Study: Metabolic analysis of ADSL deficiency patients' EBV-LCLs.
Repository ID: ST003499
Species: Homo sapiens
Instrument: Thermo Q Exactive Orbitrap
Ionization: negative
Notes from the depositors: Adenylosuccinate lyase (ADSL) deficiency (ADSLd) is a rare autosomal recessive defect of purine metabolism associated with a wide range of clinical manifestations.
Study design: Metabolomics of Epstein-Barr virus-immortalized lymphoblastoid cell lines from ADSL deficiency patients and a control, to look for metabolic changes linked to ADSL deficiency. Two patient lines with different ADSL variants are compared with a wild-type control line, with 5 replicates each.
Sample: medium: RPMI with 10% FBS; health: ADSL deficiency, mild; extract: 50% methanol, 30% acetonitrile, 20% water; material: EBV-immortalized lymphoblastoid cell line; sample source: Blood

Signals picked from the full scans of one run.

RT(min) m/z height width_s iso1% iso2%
8.88 252.884 1.5e5 101 - -
8.88 94.984 7.1e4 19 - -
8.88 266.741 6.7e4 97 - -
8.91 73.030 4.8e5 32 - -
8.91 125.900 3.3e5 62 - -
8.91 117.929 5.7e4 119 - -
8.93 242.052 1.4e5 29 - -
8.93 260.980 1.1e5 27 - -
8.93 349.163 5.0e4 9 - -
8.93 297.244 4.6e4 47 - -
8.93 217.030 4.3e4 20 - -
8.95 202.033 6.7e4 10 - -
8.95 208.098 5.8e4 39 - -
8.95 203.093 5.0e4 41 - -
8.97 258.982 1.2e5 25 - -
8.97 203.029 1.0e5 14 - -
8.97 351.962 5.6e4 10 - -
8.97 174.077 4.4e4 11 - -
8.99 158.043 1.3e5 13 - -
8.99 259.091 1.3e5 11 - -
8.99 358.136 6.3e4 10 - -
8.99 285.990 5.5e4 10 - -
9.01 103.999 5.0e5 15 - -
9.01 369.994 9.0e4 13 - -
9.01 245.997 6.7e4 10 - -
9.01 219.161 4.8e4 14 - -
9.03 298.115 4.7e5 14 15 -
9.03 290.089 1.4e5 15 - -
9.03 72.009 1.1e5 26 - -
9.03 293.016 7.6e4 11 - -
9.03 160.849 5.8e4 53 - -
9.03 294.014 5.0e4 9 - -
9.03 116.900 4.9e4 20 - -
9.03 441.901 4.5e4 8 - -
9.05 265.048 2.2e5 10 - -
9.05 375.929 7.5e4 10 - -
9.05 183.066 5.8e4 13 - -
9.07 215.033 1.8e5 25 - -
9.07 124.002 1.5e5 8 - -
9.07 74.025 1.2e5 49 - -
9.07 335.937 1.0e5 13 - -
9.07 383.115 8.6e4 16 - -
9.07 79.957 7.1e4 9 - -
9.07 482.934 5.9e4 6 - -
9.07 346.995 5.4e4 35 - -
9.07 134.961 4.5e4 26 - -
9.07 139.077 4.5e4 35 - -
9.09 308.099 2.3e5 18 - -
9.09 124.020 1.9e5 11 - -
9.12 193.087 4.5e4 48 - -
9.14 378.098 1.8e5 23 - -
9.14 364.093 1.5e5 14 - -
9.14 188.545 6.6e4 18 - -
9.14 224.093 4.5e4 23 - -
9.14 257.103 4.3e4 16 - -
9.14 233.103 4.1e4 16 - -
9.16 124.002 4.3e5 11 - -
9.16 247.982 1.7e5 26 - -
9.16 215.093 1.3e5 79 - -
9.16 114.902 1.2e5 182 - -
9.16 123.991 1.0e5 15 - -
9.16 105.019 4.7e4 38 - -
9.18 564.998 1.4e5 18 - -
9.18 108.046 5.4e4 26 - -
9.20 123.993 3.8e5 6 - -
9.20 79.957 2.9e5 9 - -
9.20 124.122 2.6e5 66 - -
9.20 345.098 1.5e5 21 - -
9.20 92.996 9.2e4 23 - -
9.20 176.056 8.8e4 53 - -
9.20 357.940 8.6e4 11 - -
9.20 124.016 8.3e4 20 - -
9.20 121.992 6.1e4 15 - -
9.20 283.119 5.6e4 25 - -
9.20 229.108 5.1e4 20 - -
9.20 215.838 4.9e4 10 - -
9.22 418.001 2.9e5 19 - -
9.22 334.082 1.8e5 16 - -
9.22 457.994 1.3e5 19 - -
9.22 396.019 9.5e4 12 - -
9.22 690.013 8.1e4 7 - -
9.22 262.145 8.0e4 133 - -
9.22 165.996 7.8e4 14 - -
9.22 94.993 7.4e4 23 - -
9.22 793.046 5.8e4 7 - -
9.22 711.995 5.4e4 16 - -
9.22 286.978 4.6e4 16 - -
9.24 73.030 4.6e5 12 - -
9.24 207.990 3.5e5 20 - -
9.24 335.096 2.6e5 21 - -
9.24 521.034 1.9e5 14 - -
9.24 205.832 1.6e5 131 - -
9.24 499.052 1.5e5 11 - -
9.24 145.062 1.1e5 15 - -
9.24 646.049 7.8e4 11 - -
9.24 136.040 7.3e4 5 - -
9.24 306.087 6.1e4 18 - -
9.24 241.108 5.1e4 15 - -
9.26 79.958 2.5e5 10 - -
9.26 203.834 1.6e5 150 - -
9.26 134.866 9.9e4 10 - -
9.26 305.045 9.0e4 14 - -
9.26 668.031 7.7e4 12 - -
9.26 207.830 7.5e4 72 - -
9.26 182.810 5.5e4 20 - -
9.28 124.021 4.5e5 5 - -
9.28 125.004 3.4e5 16 - -
9.28 123.995 2.6e5 7 - -
9.28 543.016 1.7e5 16 - -
9.28 123.997 1.3e5 11 - -
9.28 124.046 9.5e4 6 - -
9.28 219.209 5.9e4 11 - -
9.30 197.976 9.4e4 20 - -
9.30 106.981 6.2e4 11 - -
9.30 172.062 5.8e4 39 - -
9.30 329.103 5.2e4 16 - -
9.32 310.997 2.8e5 21 - -
9.32 299.969 2.6e5 21 - -
9.32 298.972 2.1e5 21 20 -
9.32 264.161 7.1e4 7 - -
9.32 370.130 6.7e4 11 - -
9.32 604.991 4.9e4 16 - -
9.32 183.139 4.3e4 26 - -
9.35 304.071 5.0e5 25 10 -
9.35 375.950 4.1e5 23 15 14
9.35 273.000 2.5e5 19 - -
9.35 229.972 1.4e5 26 - -
9.35 149.061 7.1e4 141 - -
9.35 256.086 4.5e4 15 - -
9.37 125.900 4.0e5 38 - -
9.37 208.985 3.1e5 30 - -
9.37 240.144 1.3e5 216 - -
9.37 313.052 8.0e4 9 - -
9.37 523.965 7.1e4 17 - -
9.37 269.249 5.1e4 25 - -
9.37 160.062 4.6e4 27 - -
9.37 94.971 4.6e4 26 - -
9.39 269.965 2.2e5 16 - -
9.39 376.969 2.0e5 25 - -
9.39 194.049 9.3e4 11 - -
9.39 416.962 9.3e4 10 - -
9.39 436.114 7.8e4 10 - -
9.39 85.013 4.4e4 30 - -
9.41 88.040 5.4e5 5 - -
9.41 335.936 1.1e5 10 - -
9.41 375.929 5.5e4 9 - -
9.41 137.001 4.7e4 27 - -
9.43 76.970 3.4e5 34 - -
9.43 321.050 9.8e4 15 - -
9.43 239.093 6.3e4 34 - -
9.45 112.986 3.9e5 66 - -
9.45 215.033 1.4e5 20 - -
9.45 240.088 4.7e4 23 - -
9.45 254.104 4.2e4 10 - -
9.47 277.048 3.6e5 11 - -
9.47 260.980 1.1e5 19 - -
9.47 130.045 8.3e4 6 - -
9.47 383.013 7.1e4 7 - -
9.47 130.066 6.1e4 12 - -
9.47 219.161 5.4e4 16 - -
9.47 99.082 4.9e4 14 - -
9.47 281.003 4.8e4 50 - -
9.47 130.036 4.5e4 12 - -
9.49 83.036 7.7e4 50 - -
9.49 349.163 7.1e4 14 - -
9.49 192.026 7.1e4 11 - -
9.49 204.019 6.7e4 11 - -
9.49 225.077 6.4e4 158 - -
9.49 156.030 5.5e4 34 - -
9.49 170.090 5.4e4 44 - -
9.49 218.067 5.0e4 48 - -
9.49 197.093 4.5e4 38 - -
9.51 261.109 1.3e5 11 - -
9.51 242.052 1.3e5 21 - -
9.51 215.029 1.3e5 11 - -
9.51 170.102 1.1e5 53 - -
9.51 140.978 8.4e4 50 - -
9.51 158.046 7.8e4 21 - -
9.51 381.994 5.9e4 11 - -
9.51 131.048 5.9e4 10 - -
9.51 219.088 5.6e4 39 - -
9.51 123.045 4.7e4 38 - -
9.51 417.189 4.5e4 16 - -
9.51 163.113 4.2e4 10 - -
9.53 170.043 5.2e5 14 - -
9.53 283.091 4.7e5 10 13 -
9.53 276.008 1.2e5 11 - -
9.53 258.982 1.0e5 16 - -
9.53 305.016 8.6e4 12 - -
9.53 306.014 6.9e4 7 - -
9.53 202.072 5.0e4 43 - -
9.53 389.056 4.9e4 7 - -
9.55 214.034 2.4e5 15 - -
9.55 254.026 1.3e5 12 - -
9.55 341.980 1.1e5 12 - -
9.55 226.039 9.6e4 10 - -
9.55 257.998 7.5e4 10 - -
9.55 297.135 5.9e4 45 - -
9.55 371.066 5.3e4 35 - -
9.55 190.010 5.1e4 9 - -
9.55 323.084 4.2e4 5 - -
9.55 224.093 4.2e4 14 - -
9.57 123.009 7.6e4 11 - -
9.57 223.109 6.3e4 58 - -
9.57 217.030 6.0e4 16 - -
9.57 269.140 5.8e4 59 - -
9.57 209.067 5.1e4 53 - -
9.57 282.252 4.8e4 21 - -
9.57 173.118 4.4e4 7 - -
9.57 233.103 4.4e4 25 - -
9.60 220.083 7.3e4 53 - -
9.60 463.195 6.8e4 11 - -
9.60 259.083 5.7e4 63 - -
9.60 172.993 5.5e4 39 - -
9.60 154.037 5.3e4 38 - -
9.60 299.114 5.0e4 46 - -
9.60 183.066 4.8e4 24 - -
9.62 108.046 4.9e4 23 - -
9.62 305.176 4.4e4 11 - -
9.64 147.030 4.6e5 40 - -
9.64 76.970 4.0e5 10 - -
9.64 164.035 2.6e5 175 - -
9.64 245.126 1.1e5 11 - -
9.64 239.077 9.0e4 18 - -
9.64 181.072 8.3e4 46 - -
9.64 241.081 7.6e4 9 - -
9.64 257.103 6.0e4 34 - -
9.64 231.099 5.0e4 15 - -
9.64 135.971 4.7e4 16 - -
9.64 330.171 4.6e4 19 - -
9.64 190.072 4.6e4 20 - -
9.64 221.067 4.6e4 26 - -
9.64 204.913 4.5e4 38 - -
9.66 146.966 1.6e5 35 - -
9.66 208.935 1.4e5 35 - -
9.66 185.046 9.1e4 46 - -
9.66 312.012 8.2e4 33 - -
9.66 207.087 6.6e4 36 - -
9.66 269.103 6.4e4 48 - -
9.66 411.090 6.1e4 44 - -
9.66 275.054 5.9e4 15 - -
9.66 444.199 5.1e4 26 - -
9.66 283.103 5.0e4 6 - -
9.66 83.014 5.0e4 7 - -
9.66 208.098 5.0e4 38 - -
9.66 192.911 4.9e4 8 - -
9.66 204.088 4.6e4 19 - -
9.66 184.028 4.5e4 6 - -
9.66 151.076 4.2e4 50 - -
9.68 73.030 5.2e5 43 - -
9.68 173.957 4.8e5 43 17 -
9.68 125.900 2.9e5 11 - -
9.68 89.044 2.4e5 14 - -
9.68 262.006 2.2e5 14 - -
9.68 193.072 1.5e5 149 - -
9.68 162.077 1.4e5 13 - -
9.68 302.073 1.2e5 16 - -
9.68 258.009 9.2e4 14 - -
9.68 283.078 8.1e4 38 - -
9.68 140.986 7.7e4 30 - -
9.68 155.947 7.5e4 35 - -
9.68 210.932 6.3e4 24 - -
9.68 290.030 5.1e4 29 - -
9.68 271.083 4.5e4 25 - -
9.68 319.004 4.4e4 10 - -
9.70 214.045 5.2e4 6 - -
9.70 386.183 4.5e4 49 - -
9.70 233.067 4.4e4 23 - -
9.70 283.119 4.3e4 10 - -
9.70 216.037 4.1e4 23 - -
9.72 144.976 4.9e5 144 - -
9.72 233.925 1.0e5 39 - -
9.72 288.120 9.4e4 10 - -
9.72 112.052 6.0e4 69 - -
9.72 160.949 5.1e4 30 - -
9.72 244.906 5.1e4 26 - -
9.72 271.119 4.8e4 41 - -
9.72 321.002 4.3e4 10 - -
9.72 253.108 4.3e4 46 - -
9.74 162.960 4.1e5 38 - -
9.74 228.932 3.6e5 35 - -
9.74 152.044 2.0e5 14 - -
9.74 170.082 1.1e5 216 - -
9.74 192.037 1.0e5 13 - -
9.74 298.001 5.4e4 8 - -
9.74 262.908 5.2e4 25 - -
9.76 174.955 3.3e5 41 - -
9.76 188.939 1.8e5 41 - -
9.76 328.028 9.0e4 24 - -
9.76 149.046 7.8e4 28 - -
9.76 268.925 4.8e4 28 - -
9.76 377.983 4.4e4 26 - -
9.76 211.061 4.3e4 36 - -
9.76 207.051 4.3e4 34 - -
9.78 239.040 7.0e4 23 - -
9.78 181.087 5.4e4 68 - -
9.78 171.078 4.2e4 15 - -
9.80 171.006 3.1e5 14 - -
9.80 94.984 7.2e4 38 - -
9.80 229.083 6.2e4 31 - -
9.80 241.012 5.9e4 14 - -
9.80 348.098 5.7e4 19 - -
9.80 255.088 5.4e4 38 - -
9.80 166.041 5.2e4 55 - -
9.80 148.041 4.4e4 25 - -
9.80 149.024 4.2e4 53 - -
9.82 176.044 1.5e5 21 - -
9.82 294.904 1.3e5 33 - -
9.82 572.081 1.1e5 11 - -
9.82 256.096 5.8e4 14 - -
9.82 139.077 4.9e4 18 - -
9.82 134.973 4.3e4 24 - -
9.82 181.014 4.3e4 24 - -
9.85 94.978 8.0e4 54 - -
9.85 222.915 7.5e4 35 - -
9.85 155.059 5.5e4 10 - -
9.85 158.851 4.5e4 28 - -
9.85 198.023 4.2e4 15 - -
9.85 311.114 4.1e4 24 - -
9.87 125.900 2.5e5 5 - -
9.87 156.943 1.4e5 46 - -
9.87 319.942 1.3e5 14 - -
9.89 359.956 1.4e5 11 - -
9.89 191.995 1.1e5 11 - -
9.89 234.922 8.2e4 35 - -
9.89 283.975 7.6e4 14 - -
9.89 285.064 7.5e4 13 - -
9.89 269.213 6.6e4 28 - -
9.89 425.907 6.0e4 11 - -
9.89 312.915 5.8e4 30 - -
9.89 344.979 5.3e4 11 - -
9.91 148.005 2.1e5 14 - -
9.91 239.014 2.1e5 9 - -
9.91 252.884 1.4e5 43 - -
9.91 242.104 1.3e5 128 - -
9.91 192.990 1.1e5 15 - -
9.91 359.934 1.1e5 15 - -
9.91 282.977 7.6e4 11 - -
9.91 103.015 7.6e4 48 - -
9.91 114.936 7.3e4 11 - -
9.91 249.109 6.6e4 13 - -
9.91 288.076 6.2e4 10 - -
9.91 329.103 5.9e4 10 - -
9.91 279.007 5.3e4 6 - -
9.91 139.007 4.5e4 33 - -
9.93 122.968 1.4e5 50 - -
9.93 231.987 9.6e4 13 - -
9.93 220.767 6.0e4 33 - -
9.93 213.977 5.3e4 11 - -
9.93 272.922 4.4e4 16 - -
9.93 297.244 4.1e4 21 - -
9.95 253.970 2.2e5 14 - -
9.95 313.932 1.2e5 35 - -
9.95 137.001 4.8e4 43 - -
9.95 169.051 4.4e4 14 - -
9.97 80.917 3.1e5 49 - -
9.97 272.884 2.1e5 11 - -
9.97 195.906 1.9e5 33 - -
9.97 140.919 1.5e5 48 - -
9.97 117.929 1.0e5 22 - -
9.97 192.911 6.2e4 14 - -
9.97 193.087 4.5e4 11 - -
9.97 273.883 4.5e4 8 - -
9.97 196.903 4.3e4 10 - -
9.97 305.045 4.3e4 18 - -
9.97 172.000 4.2e4 10 - -
9.99 76.970 3.9e5 6 - -
9.99 125.900 2.8e5 14 - -
9.99 184.968 2.5e5 50 - -
9.99 193.035 1.8e5 25 - -
9.99 142.917 1.6e5 175 - -
9.99 334.897 1.0e5 28 - -
9.99 206.950 1.0e5 34 - -
9.99 310.902 8.4e4 30 - -
9.99 400.869 6.5e4 24 - -
9.99 219.209 5.4e4 19 - -
10.02 105.936 4.7e5 113 - -
10.02 235.954 2.2e5 45 - -
10.02 254.882 1.5e5 40 - -
10.02 94.971 7.3e4 15 - -
10.02 219.142 6.3e4 23 - -
10.02 121.041 5.3e4 21 - -
10.02 200.174 4.9e4 28 - -
10.02 241.145 4.4e4 39 - -
10.04 276.064 1.2e5 9 - -
10.04 283.119 4.9e4 51 - -
10.06 378.973 1.0e5 6 - -
10.06 298.047 6.8e4 37 - -
10.06 183.066 6.2e4 24 - -
10.06 277.145 5.5e4 43 - -
10.06 105.019 4.7e4 41 - -
10.08 313.001 1.3e5 8 - -
10.10 207.036 4.7e5 24 - -
10.10 273.009 2.5e5 9 - -
10.10 96.985 1.1e5 94 - -
10.10 322.114 1.0e5 9 - -
10.10 397.005 9.7e4 9 - -
10.10 397.070 9.7e4 6 - -
10.10 302.073 7.0e4 10 - -
10.10 173.118 5.6e4 10 - -
